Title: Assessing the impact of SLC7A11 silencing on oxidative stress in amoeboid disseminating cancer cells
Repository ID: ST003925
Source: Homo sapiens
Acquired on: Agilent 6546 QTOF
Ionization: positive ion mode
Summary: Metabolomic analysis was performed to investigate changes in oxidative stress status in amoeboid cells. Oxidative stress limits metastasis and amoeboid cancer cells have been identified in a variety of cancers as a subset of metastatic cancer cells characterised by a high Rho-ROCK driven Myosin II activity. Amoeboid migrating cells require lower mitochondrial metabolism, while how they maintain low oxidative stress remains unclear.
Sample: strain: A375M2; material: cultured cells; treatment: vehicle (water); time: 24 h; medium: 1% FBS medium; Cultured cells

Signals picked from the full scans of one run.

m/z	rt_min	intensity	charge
332.023	7.59	1.9e4	-
242.916	7.59	1.8e4	-
330.034	7.59	1.6e4	-
352.016	7.59	1.4e4	-
499.087	7.59	1.3e4	-
202.924	7.59	1.3e4	-
434.845	7.59	1.3e4	-
354.005	7.59	1.2e4	-
170.048	7.59	1.2e4	-
285.165	7.59	1.1e4	-
477.105	7.59	1.1e4	-
485.098	7.59	9.7e3	-
383.960	7.59	9.4e3	-
389.975	7.59	8.5e3	-
134.044	7.59	7.9e3	-
632.788	7.59	7.2e3	-
529.968	7.59	7.2e3	-
507.987	7.59	7.1e3	-
543.955	7.59	6.9e3	-
456.826	7.59	6.9e3	-
610.805	7.59	6.7e3	-
308.065	7.59	5.9e3	-
249.134	7.60	3.8e4	1
220.934	7.60	3.4e4	-
388.059	7.60	2.5e4	1
371.202	7.60	1.4e4	1
200.076	7.60	1.1e4	-
420.856	7.60	9.6e3	-
418.878	7.60	8.9e3	-
199.053	7.60	5.6e3	-
160.060	7.62	2.3e4	-
370.127	7.62	1.4e4	-
283.068	7.62	1.2e4	-
159.076	7.62	8.8e3	-
367.081	7.62	8.7e3	-
368.074	7.62	7.2e3	-
247.128	7.62	6.1e3	-
354.150	7.62	6.0e3	-
256.165	7.64	3.7e4	1
239.102	7.64	2.6e4	1
278.144	7.64	2.1e4	-
396.896	7.64	1.0e4	-
465.035	7.64	9.5e3	-
114.091	7.64	9.0e3	-
410.275	7.64	7.2e3	-
747.090	7.64	5.7e3	-
502.987	7.64	5.5e3	-
195.076	7.65	3.8e4	-
259.091	7.65	2.9e4	1
182.057	7.65	1.9e4	-
268.108	7.65	1.8e4	-
285.104	7.65	1.6e4	-
533.179	7.65	1.1e4	1
231.097	7.65	9.9e3	-
473.001	7.65	9.4e3	-
257.123	7.65	9.1e3	-
549.146	7.65	8.7e3	-
158.080	7.65	8.2e3	-
253.048	7.65	6.5e3	-
678.948	7.65	6.2e3	-
194.102	7.65	6.1e3	-
304.149	7.67	3.8e4	-
281.073	7.67	3.4e4	1
259.128	7.67	3.1e4	-
153.065	7.67	2.7e4	-
182.044	7.67	2.6e4	-
481.003	7.67	1.9e4	-
656.965	7.67	1.2e4	-
287.123	7.67	1.1e4	-
175.107	7.67	1.1e4	-
374.903	7.67	9.5e3	-
214.070	7.67	8.7e3	-
442.239	7.67	8.5e3	-
385.218	7.67	8.3e3	-
658.944	7.67	7.3e3	-
205.094	7.67	6.0e3	-
218.065	7.67	5.9e3	-
303.055	7.67	5.6e3	-
190.070	7.69	3.0e4	-
439.112	7.69	3.0e4	1
634.985	7.69	2.6e4	1
703.127	7.69	2.5e4	1
249.083	7.69	2.3e4	-
443.045	7.69	1.9e4	1
445.035	7.69	1.7e4	1
269.109	7.69	1.7e4	-
237.120	7.69	1.6e4	-
144.065	7.69	1.4e4	-
414.996	7.69	1.4e4	-
102.055	7.69	1.3e4	-
527.164	7.69	1.3e4	-
689.138	7.69	1.3e4	-
725.103	7.69	1.2e4	-
159.064	7.69	1.2e4	-
423.135	7.69	1.1e4	-
496.970	7.69	1.1e4	-
246.126	7.69	1.0e4	-
620.997	7.69	9.9e3	-
483.138	7.69	9.9e3	-
511.194	7.69	9.1e3	-
